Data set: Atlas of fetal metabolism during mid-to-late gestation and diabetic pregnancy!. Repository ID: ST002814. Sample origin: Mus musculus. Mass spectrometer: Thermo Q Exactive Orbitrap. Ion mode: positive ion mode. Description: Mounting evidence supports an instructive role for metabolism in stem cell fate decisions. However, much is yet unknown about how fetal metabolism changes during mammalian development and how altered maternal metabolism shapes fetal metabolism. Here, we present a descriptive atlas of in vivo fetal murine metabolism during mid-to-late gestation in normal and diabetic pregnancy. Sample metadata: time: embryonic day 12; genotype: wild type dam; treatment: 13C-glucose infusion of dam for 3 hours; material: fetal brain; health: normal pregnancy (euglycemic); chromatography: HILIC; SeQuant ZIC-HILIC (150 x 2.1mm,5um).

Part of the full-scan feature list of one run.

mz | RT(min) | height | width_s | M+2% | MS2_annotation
756.551 | 1.50 | 3.8e6 | 23 | - |
918.574 | 1.50 | 2.9e6 | 20 | 25 |
338.341 | 1.50 | 2.3e6 | 29 | - |
485.288 | 1.50 | 1.8e6 | 23 | - |
768.568 | 1.50 | 1.7e6 | 14 | 26 |
81.394 | 1.50 | 1.6e6 | 26 | - |
84.509 | 1.50 | 1.6e6 | 26 | - |
754.536 | 1.50 | 9.9e5 | 23 | - |
384.771 | 1.50 | 9.2e5 | 20 | - |
593.596 | 1.50 | 7.3e5 | 28 | - |
282.316 | 1.50 | 6.8e5 | 17 | - |
81.505 | 1.50 | 6.6e5 | 26 | - |
774.563 | 1.50 | 6.2e5 | 23 | - |
84.620 | 1.50 | 6.1e5 | 17 | - |
718.572 | 1.50 | 6.0e5 | 17 | - |
441.786 | 1.50 | 5.4e5 | 20 | - |
772.546 | 1.50 | 5.3e5 | 17 | - |
282.347 | 1.50 | 5.2e5 | 20 | - |
746.566 | 1.50 | 5.0e5 | 29 | - |
468.190 | 1.50 | 4.7e5 | 23 | - |
84.396 | 1.50 | 4.3e5 | 23 | - |
744.587 | 1.50 | 4.1e5 | 23 | - |
752.555 | 1.50 | 4.1e5 | 23 | - |
87.399 | 1.50 | 3.9e5 | 20 | - |
312.325 | 1.50 | 3.9e5 | 28 | - |
583.376 | 1.50 | 3.6e5 | 8 | - |
746.530 | 1.50 | 3.5e5 | 20 | - |
87.175 | 1.50 | 3.3e5 | 20 | - |
78.503 | 1.50 | 3.2e5 | 26 | - |
81.618 | 1.50 | 3.1e5 | 23 | - |
526.359 | 1.50 | 3.0e5 | 14 | - |
290.188 | 1.50 | 2.9e5 | 11 | - |
89.842 | 1.50 | 2.9e5 | 23 | - |
778.573 | 1.50 | 2.8e5 | 35 | - |
772.581 | 1.50 | 2.6e5 | 32 | - |
619.612 | 1.55 | 2.1e6 | 23 | 14 |
310.309 | 1.55 | 2.0e6 | 28 | - |
591.580 | 1.55 | 1.8e6 | 28 | - |
282.244 | 1.55 | 1.2e6 | 20 | - |
282.308 | 1.55 | 1.2e6 | 28 | - |
678.504 | 1.55 | 1.0e6 | 23 | - |
746.603 | 1.55 | 9.8e5 | 23 | - |
390.320 | 1.55 | 8.3e5 | 26 | - |
282.304 | 1.55 | 6.9e5 | 31 | - |
650.437 | 1.55 | 6.2e5 | 26 | - |
170.117 | 1.55 | 6.1e5 | 69 | - |
563.490 | 1.55 | 5.4e5 | 26 | - |
282.234 | 1.55 | 5.4e5 | 20 | - |
293.190 | 1.55 | 5.2e5 | 20 | - |
916.558 | 1.55 | 4.2e5 | 23 | - |
300.699 | 1.55 | 3.9e5 | 17 | - |
451.163 | 1.55 | 3.3e5 | 17 | - |
380.336 | 1.55 | 3.3e5 | 23 | - |
563.634 | 1.55 | 3.1e5 | 29 | - |
636.421 | 1.55 | 3.0e5 | 23 | - |
304.247 | 1.55 | 2.8e5 | 29 | - |
617.596 | 1.55 | 2.7e5 | 23 | - |
496.419 | 1.55 | 2.6e5 | 14 | - |
482.404 | 1.55 | 2.6e5 | 26 | - |
714.604 | 1.55 | 2.6e5 | 28 | - |
379.247 | 1.55 | 2.4e5 | 31 | - |
444.330 | 1.55 | 2.4e5 | 28 | - |
282.278 | 1.60 | 4.7e8 | 29 | 2 |
563.549 | 1.60 | 2.2e8 | 26 | 10 |
284.294 | 1.60 | 1.4e7 | 31 | 2 |
263.236 | 1.60 | 4.1e6 | 29 | - | C18H31O+
265.252 | 1.60 | 2.6e6 | 29 | - |
243.182 | 1.60 | 2.0e6 | 29 | - |
404.218 | 1.60 | 1.5e6 | 26 | 42 |
466.174 | 1.60 | 1.0e6 | 20 | - |
70.569 | 1.60 | 8.6e5 | 29 | - |
703.573 | 1.60 | 8.6e5 | 31 | - |
245.226 | 1.60 | 8.4e5 | 23 | - |
247.241 | 1.60 | 7.2e5 | 29 | - |
452.320 | 1.60 | 5.6e5 | 20 | - |
299.257 | 1.60 | 5.6e5 | 20 | - |
563.903 | 1.60 | 5.1e5 | 26 | - |
325.320 | 1.60 | 4.8e5 | 44 | - |
140.885 | 1.60 | 4.5e5 | 26 | - |
401.340 | 1.60 | 4.3e5 | 23 | - |
394.351 | 1.60 | 4.2e5 | 20 | - |
323.305 | 1.60 | 4.2e5 | 26 | - |
438.378 | 1.60 | 4.1e5 | 23 | - |
450.378 | 1.60 | 3.9e5 | 20 | - |
271.226 | 1.60 | 3.8e5 | 20 | - |
416.227 | 1.60 | 3.7e5 | 17 | - |
668.462 | 1.60 | 3.7e5 | 26 | - |
776.578 | 1.60 | 3.6e5 | 26 | - |
301.320 | 1.60 | 3.6e5 | 41 | - |
350.325 | 1.60 | 3.6e5 | 23 | - |
408.367 | 1.60 | 3.1e5 | 26 | - |
279.231 | 1.60 | 3.0e5 | 20 | - |
347.289 | 1.60 | 3.0e5 | 31 | - |
292.283 | 1.60 | 2.9e5 | 17 | - |
297.242 | 1.60 | 2.8e5 | 31 | - |
336.310 | 1.60 | 2.6e5 | 20 | - |
452.394 | 1.60 | 2.4e5 | 20 | - |
280.263 | 1.65 | 1.3e8 | 29 | 2 |
561.534 | 1.65 | 4.1e7 | 26 | - |
299.305 | 1.65 | 2.5e7 | 29 | 2 | C18H39N2O+
537.534 | 1.65 | 2.0e7 | 26 | 5 | C34H69N2O2+
404.206 | 1.65 | 1.7e7 | 23 | 4 | C22H30NO6+
256.263 | 1.65 | 1.7e7 | 31 | - |
296.257 | 1.65 | 1.4e7 | 23 | 2 | C18H34NO2+
297.289 | 1.65 | 1.3e7 | 29 | - |
298.273 | 1.65 | 6.4e6 | 23 | - |
387.179 | 1.65 | 4.7e6 | 23 | 4 |
294.242 | 1.65 | 3.5e6 | 26 | - |
559.518 | 1.65 | 2.8e6 | 23 | - |
535.518 | 1.65 | 1.9e6 | 23 | - |
387.192 | 1.65 | 1.3e6 | 20 | 14 |
509.502 | 1.65 | 1.2e6 | 26 | - |
282.299 | 1.65 | 1.1e6 | 26 | - |
282.409 | 1.65 | 7.8e5 | 23 | - |
282.213 | 1.65 | 7.5e5 | 31 | - |
198.185 | 1.65 | 5.4e5 | 23 | - |
272.185 | 1.65 | 4.8e5 | 17 | - |
563.195 | 1.65 | 4.7e5 | 23 | - |
295.273 | 1.65 | 4.4e5 | 26 | - |
563.608 | 1.65 | 4.3e5 | 20 | - |
308.221 | 1.65 | 4.1e5 | 17 | - |
611.534 | 1.65 | 3.8e5 | 14 | - |
283.227 | 1.65 | 3.7e5 | 29 | - |
320.255 | 1.65 | 3.7e5 | 17 | - |
267.122 | 1.65 | 3.6e5 | 23 | - |
579.544 | 1.65 | 3.6e5 | 26 | - |
540.553 | 1.65 | 3.5e5 | 29 | - |
564.700 | 1.65 | 3.4e5 | 14 | - |
563.477 | 1.65 | 3.1e5 | 20 | - |
702.504 | 1.65 | 3.1e5 | 32 | - |
153.090 | 1.65 | 3.1e5 | 26 | - |
184.169 | 1.65 | 2.9e5 | 34 | - |
364.341 | 1.65 | 2.8e5 | 20 | - |
622.406 | 1.65 | 2.4e5 | 29 | - |
278.247 | 1.69 | 9.1e6 | 26 | - |
219.187 | 1.69 | 2.8e6 | 20 | - |
420.200 | 1.69 | 1.9e6 | 23 | - |
310.236 | 1.69 | 1.8e6 | 23 | - |
316.283 | 1.69 | 1.6e6 | 23 | - |
314.268 | 1.69 | 1.3e6 | 23 | - |
283.117 | 1.69 | 1.2e6 | 23 | - |
403.174 | 1.69 | 1.2e6 | 20 | - |
228.231 | 1.69 | 1.1e6 | 26 | - |
316.320 | 1.69 | 1.0e6 | 29 | - |
292.226 | 1.69 | 9.4e5 | 23 | - |
282.252 | 1.69 | 7.7e5 | 29 | - |
276.232 | 1.69 | 5.2e5 | 26 | - |
316.211 | 1.69 | 4.9e5 | 17 | - |
270.242 | 1.69 | 4.8e5 | 17 | - |
328.247 | 1.69 | 4.6e5 | 20 | - |
282.239 | 1.69 | 3.9e5 | 29 | - |
279.159 | 1.69 | 3.5e5 | 28 | - |
280.297 | 1.69 | 3.5e5 | 26 | - |
142.122 | 1.69 | 3.5e5 | 35 | - |
273.289 | 1.69 | 3.4e5 | 17 | - |
83.085 | 1.69 | 3.4e5 | 20 | - |
341.315 | 1.69 | 3.4e5 | 31 | - |
325.248 | 1.69 | 2.9e5 | 12 | - |
362.758 | 1.69 | 2.8e5 | 20 | - |
326.252 | 1.69 | 2.7e5 | 17 | - |
283.316 | 1.69 | 2.5e5 | 26 | - |
118.065 | 1.69 | 2.5e5 | 23 | - |
296.294 | 1.69 | 2.4e5 | 23 | - |
419.169 | 1.74 | 2.2e6 | 20 | - |
282.151 | 1.74 | 1.7e6 | 26 | - |
312.252 | 1.74 | 1.4e6 | 23 | - |
436.195 | 1.74 | 1.4e6 | 20 | - |
200.200 | 1.74 | 9.5e5 | 20 | - |
481.471 | 1.74 | 7.5e5 | 17 | - |
401.158 | 1.74 | 7.2e5 | 20 | - |
502.292 | 1.74 | 7.0e5 | 17 | - |
511.518 | 1.74 | 6.8e5 | 29 | - |
251.185 | 1.74 | 6.7e5 | 11 | - |
280.137 | 1.74 | 5.0e5 | 26 | - |
91.286 | 1.74 | 4.9e5 | 31 | - |
480.307 | 1.74 | 4.4e5 | 17 | - |
330.336 | 1.74 | 3.0e5 | 9 | - |
228.195 | 1.74 | 2.8e5 | 32 | - |
258.278 | 1.79 | 8.2e6 | 20 | - |
496.338 | 1.79 | 4.4e6 | 23 | 7 | LPC 16:0, C24H50NO7P [M+H]+
163.132 | 1.79 | 3.4e6 | 17 | - |
288.289 | 1.79 | 3.3e6 | 26 | - |
524.370 | 1.79 | 1.6e6 | 26 | - |
180.159 | 1.79 | 1.4e6 | 15 | - |
522.354 | 1.79 | 1.0e6 | 23 | - |
198.148 | 1.79 | 7.1e5 | 20 | - |
520.338 | 1.79 | 5.8e5 | 23 | - |
454.292 | 1.79 | 4.8e5 | 20 | - |
330.263 | 1.79 | 4.3e5 | 23 | - |
292.239 | 1.79 | 4.2e5 | 17 | - |
280.213 | 1.79 | 3.9e5 | 34 | - |
494.323 | 1.79 | 3.8e5 | 17 | - |
274.083 | 1.79 | 3.4e5 | 17 | - |
482.323 | 1.79 | 3.2e5 | 23 | - |
109.101 | 1.79 | 2.8e5 | 29 | - |
227.163 | 1.79 | 2.7e5 | 12 | - |
400.341 | 1.79 | 2.7e5 | 23 | - |
526.291 | 1.79 | 2.4e5 | 23 | - |
230.247 | 1.84 | 1.8e7 | 17 | 1 |
186.148 | 1.84 | 7.4e5 | 15 | - |
212.164 | 1.84 | 6.2e5 | 20 | - |
264.208 | 1.84 | 4.7e5 | 17 | - |
309.226 | 1.84 | 4.5e5 | 17 | - |
244.190 | 1.84 | 3.9e5 | 12 | - |
544.338 | 1.84 | 3.3e5 | 26 | - |
388.253 | 1.84 | 2.8e5 | 12 | - |
172.133 | 1.89 | 3.4e6 | 21 | - | C9H18NO2+
135.101 | 1.89 | 3.0e6 | 12 | - |
241.190 | 1.89 | 2.2e6 | 12 | - |
170.153 | 1.89 | 5.0e5 | 17 | - |
343.294 | 1.89 | 4.2e5 | 15 | - |
344.226 | 1.89 | 3.8e5 | 15 | - |
468.307 | 1.89 | 3.1e5 | 14 | - |
155.106 | 1.89 | 3.0e5 | 35 | - |
210.169 | 1.89 | 2.7e5 | 12 | - |
302.195 | 1.94 | 1.6e6 | 12 | - |
190.143 | 1.94 | 1.0e6 | 12 | - |
300.199 | 1.94 | 9.5e5 | 40 | - |
229.190 | 1.94 | 8.6e5 | 12 | - |
282.335 | 1.94 | 8.3e5 | 20 | - |
152.128 | 1.94 | 8.0e5 | 15 | - |
158.117 | 1.94 | 4.5e5 | 25 | - |
290.195 | 1.94 | 4.2e5 | 9 | - |
300.289 | 1.94 | 2.8e5 | 26 | - |
185.117 | 1.94 | 2.7e5 | 12 | - |
192.159 | 1.98 | 2.5e8 | 12 | - | Triisopropanolamine, C9H21NO3 [M+H]+
201.159 | 1.98 | 4.5e7 | 9 | - |
174.148 | 1.98 | 3.5e6 | 12 | - |
184.133 | 1.98 | 3.4e6 | 12 | - | C10H18NO2+
256.130 | 1.98 | 2.3e6 | 12 | - |
156.138 | 1.98 | 9.9e5 | 12 | - |
239.148 | 1.98 | 9.4e5 | 9 | - |
88.075 | 1.98 | 8.4e5 | 12 | - |
239.138 | 1.98 | 7.0e5 | 12 | - |
221.169 | 1.98 | 5.7e5 | 18 | - |
143.106 | 1.98 | 4.6e5 | 12 | - |
202.143 | 1.98 | 4.3e5 | 18 | - |
216.159 | 1.98 | 3.8e5 | 12 | - |
768.549 | 1.98 | 3.2e5 | 12 | - |
196.096 | 1.98 | 3.1e5 | 9 | - |
204.122 | 1.98 | 3.1e5 | 15 | - |
218.155 | 1.98 | 3.0e5 | 9 | - |
167.106 | 1.98 | 3.0e5 | 12 | - |
247.166 | 2.03 | 1.5e6 | 12 | - |
187.144 | 2.03 | 8.0e5 | 22 | - |
304.260 | 2.03 | 5.0e5 | 45 | - |
114.091 | 2.03 | 3.9e5 | 33 | - |
200.145 | 2.03 | 3.8e5 | 19 | - |
282.148 | 2.03 | 3.0e5 | 25 | - |
301.127 | 2.03 | 2.6e5 | 16 | - |
385.341 | 2.09 | 3.5e5 | 40 | - |
327.336 | 2.09 | 3.3e5 | 59 | - |
313.320 | 2.09 | 3.1e5 | 43 | - |
104.071 | 2.14 | 1.2e6 | 182 | - |
282.229 | 2.14 | 5.1e5 | 16 | - |
462.296 | 2.14 | 3.3e5 | 16 | - |
192.068 | 2.14 | 3.1e5 | 47 | - |
381.296 | 2.14 | 3.0e5 | 44 | - |
342.310 | 2.14 | 2.8e5 | 69 | - |
192.131 | 2.14 | 2.6e5 | 19 | - |
168.123 | 2.14 | 2.6e5 | 28 | - |
198.052 | 2.19 | 4.0e6 | 22 | - |
181.026 | 2.19 | 2.4e6 | 19 | - |
188.128 | 2.19 | 6.2e5 | 57 | - |
222.052 | 2.19 | 4.9e5 | 25 | - |
151.096 | 2.19 | 3.7e5 | 28 | - |
190.107 | 2.19 | 3.3e5 | 169 | - | C8H16NO4+
298.096 | 2.30 | 2.7e6 | 38 | 5 | 5'-methylthioadenosine, C11H15N5O3S [M+H]+
208.154 | 2.30 | 3.4e5 | 38 | - |
148.042 | 2.46 | 3.3e5 | 47 | - | C5H10NO2S+
123.055 | 2.56 | 1.1e7 | 29 | - | C6H6N2O [M+H]+
202.180 | 2.56 | 6.7e5 | 41 | - |
144.982 | 2.56 | 3.2e5 | 44 | - |
153.065 | 2.72 | 9.9e5 | 35 | - | C7H8N2O2 [M+H]+
246.169 | 2.72 | 6.4e5 | 53 | 10 |
168.065 | 2.98 | 4.2e5 | 32 | - | C8H10NO3+
232.154 | 3.03 | 7.0e6 | 48 | - | C11H22NO4+
234.160 | 3.03 | 2.3e6 | 48 | 9 |
220.117 | 3.24 | 1.2e7 | 54 | - | pantothenic acid, C9H17NO5 [M+H]+
242.099 | 3.30 | 1.1e6 | 44 | - | pantothenic acid, C9H17NO5 [M+Na]+
234.076 | 3.30 | 1.1e6 | 268 | - |
134.027 | 3.30 | 4.9e5 | 41 | - |
221.121 | 3.40 | 1.2e6 | 54 | - |
268.103 | 3.51 | 1.2e6 | 38 | 5 | C10H14N5O4+
114.055 | 3.62 | 2.5e5 | 16 | - |
136.061 | 3.72 | 2.7e6 | 32 | 1 |
132.065 | 3.72 | 9.6e5 | 55 | 5 | C5H10NO3+
144.065 | 3.72 | 2.7e5 | 51 | - |
192.068 | 3.83 | 2.9e5 | 23 | - |
114.066 | 3.88 | 4.2e6 | 33 | - |
218.138 | 3.88 | 1.5e6 | 48 | 5 |
158.117 | 3.94 | 1.8e6 | 36 | - | C8H16NO2+
166.086 | 3.99 | 2.2e7 | 23 | - | C9H11NO2 [M+H]+
120.081 | 3.99 | 2.4e6 | 23 | 1 | C8H10N+
377.173 | 3.99 | 4.1e5 | 23 | - |
114.055 | 3.99 | 3.4e5 | 36 | 5 |
226.081 | 3.99 | 3.1e5 | 33 | - |
166.072 | 4.10 | 3.7e5 | 39 | - |
137.080 | 4.21 | 9.0e5 | 23 | - |
154.107 | 4.21 | 2.9e5 | 26 | - |
133.105 | 4.27 | 5.2e5 | 10 | - |
88.076 | 4.32 | 6.8e5 | 20 | - |
137.045 | 4.38 | 1.9e6 | 29 | - |
86.097 | 4.38 | 8.6e5 | 13 | - |
228.097 | 4.38 | 4.5e5 | 32 | 4 |
168.076 | 4.38 | 3.7e5 | 32 | - |
144.101 | 4.43 | 5.9e6 | 29 | 1 | C7H14NO2+
133.105 | 4.43 | 1.9e6 | 35 | - |
343.188 | 4.43 | 4.5e5 | 35 | - |
268.139 | 4.43 | 4.4e5 | 29 | - |
262.164 | 4.43 | 3.8e5 | 39 | - |
112.051 | 4.43 | 3.8e5 | 61 | - |
219.097 | 4.43 | 3.2e5 | 29 | 30 |
217.068 | 4.43 | 2.9e5 | 32 | - |
132.102 | 4.48 | 2.6e7 | 26 | - |
162.076 | 4.48 | 2.4e6 | 23 | 14 | Glutamic acid gamma methyl ester, C6H11NO4 [M+H]+
209.091 | 4.48 | 2.3e6 | 23 | - | Kynurenine, C10H12N2O3 [M+H]+
231.073 | 4.48 | 2.5e5 | 29 | - |
86.097 | 4.53 | 8.5e5 | 32 | - |
204.112 | 4.53 | 6.4e5 | 35 | - |
204.153 | 4.53 | 5.1e5 | 29 | - |
204.141 | 4.53 | 3.0e5 | 19 | 57 |
121.072 | 4.59 | 3.3e6 | 13 | - |
204.132 | 4.59 | 7.4e5 | 29 | - |
204.130 | 4.59 | 6.1e5 | 29 | - |
204.157 | 4.59 | 4.5e5 | 29 | 28 |
204.046 | 4.59 | 4.0e5 | 19 | - |
204.135 | 4.59 | 2.6e5 | 29 | - |
85.028 | 4.59 | 2.5e5 | 13 | - |
204.102 | 4.59 | 2.4e5 | 26 | - |
204.122 | 4.64 | 1.0e8 | 32 | 25 | C9H18NO4+
118.086 | 4.64 | 4.2e7 | 10 | - |
205.120 | 4.64 | 2.7e5 | 32 | - |
118.120 | 4.75 | 5.2e5 | 25 | - |
118.053 | 4.75 | 3.5e5 | 22 | - |
85.028 | 4.75 | 2.5e5 | 16 | - |
118.086 | 4.80 | 1.6e8 | 32 | - |
150.058 | 4.80 | 1.9e7 | 13 | 4 |
133.031 | 4.80 | 1.3e6 | 13 | 5 |
118.090 | 4.86 | 1.4e6 | 19 | 49 |
189.086 | 4.86 | 3.9e5 | 32 | - | Aceglutamide, C7H12N2O4 [M+H]+
361.145 | 4.86 | 3.5e5 | 32 | - |
248.148 | 4.91 | 4.4e6 | 32 | 9 | CAR 4:0;O, C11H21NO5 [M+H]+
118.072 | 4.91 | 1.4e6 | 22 | - |
118.052 | 4.91 | 1.0e6 | 16 | - |
235.164 | 4.91 | 7.7e5 | 22 | - |
119.083 | 4.91 | 5.6e5 | 29 | - |
118.094 | 4.91 | 3.9e5 | 25 | - |
118.078 | 4.91 | 3.5e5 | 32 | - |
104.053 | 4.91 | 2.5e5 | 25 | - |
118.082 | 4.96 | 1.4e6 | 29 | 4 |
118.091 | 4.96 | 1.2e6 | 25 | 61 |
118.099 | 4.96 | 8.4e5 | 22 | 22 |
118.092 | 4.96 | 4.7e5 | 25 | 40 |
118.104 | 4.96 | 4.3e5 | 29 | - |
118.095 | 4.96 | 3.4e5 | 22 | - |
213.122 | 4.96 | 2.7e5 | 80 | - |
118.121 | 5.01 | 6.3e5 | 19 | - |
148.060 | 5.01 | 5.8e5 | 32 | 13 |
227.078 | 5.01 | 3.5e5 | 19 | - |
269.087 | 5.01 | 3.1e5 | 35 | - |
205.097 | 5.07 | 5.0e6 | 25 | - |
188.070 | 5.07 | 1.7e6 | 28 | - |
118.101 | 5.07 | 7.2e5 | 29 | - |
118.072 | 5.07 | 7.0e5 | 22 | - |
416.183 | 5.12 | 3.9e5 | 25 | - |
118.101 | 5.17 | 4.9e5 | 16 | - |
157.060 | 5.17 | 4.7e5 | 25 | - |
139.050 | 5.17 | 3.1e5 | 28 | - |
138.055 | 5.22 | 2.7e6 | 25 | - |
315.157 | 5.22 | 4.8e5 | 44 | 5 |
118.052 | 5.22 | 4.2e5 | 22 | - |
166.086 | 5.22 | 4.1e5 | 28 | - | C9H11NO2 [M+H]+
405.141 | 5.22 | 3.5e5 | 19 | - |
434.120 | 5.22 | 3.2e5 | 25 | - |
201.052 | 5.28 | 3.0e6 | 25 | 1 |
223.033 | 5.28 | 7.1e5 | 28 | - |
304.114 | 5.28 | 3.0e5 | 19 | - |
134.117 | 5.33 | 2.6e6 | 31 | - | Diisopropanolamine, C6H15NO2 [M+H]+
148.096 | 5.38 | 1.9e6 | 25 | - |
244.092 | 5.38 | 4.2e5 | 25 | - |
175.071 | 5.38 | 3.6e5 | 25 | 8 |
318.130 | 5.43 | 5.7e5 | 19 | - |
72.081 | 5.43 | 4.3e5 | 9 | - |
104.071 | 5.48 | 1.9e6 | 47 | - | C4H10NO2+
72.081 | 5.54 | 7.3e5 | 16 | - |
378.131 | 5.54 | 5.9e5 | 25 | 4 |
329.173 | 5.54 | 4.7e5 | 22 | 5 |
173.092 | 5.59 | 4.7e5 | 22 | - |
282.119 | 5.59 | 3.5e5 | 22 | - |
341.173 | 5.59 | 2.9e5 | 19 | - |
130.086 | 5.65 | 5.2e6 | 22 | 1 | C6H12NO2+
170.092 | 5.65 | 4.0e6 | 23 | - | C7H12N3O2+
152.056 | 5.65 | 2.7e5 | 26 | - |
116.070 | 5.70 | 2.6e7 | 13 | - |
133.060 | 5.70 | 3.3e5 | 10 | - |
116.103 | 5.75 | 3.5e5 | 13 | - |
133.060 | 5.86 | 7.8e5 | 19 | - |
116.055 | 5.86 | 5.5e5 | 29 | - |
189.123 | 5.86 | 3.2e5 | 22 | 9 |
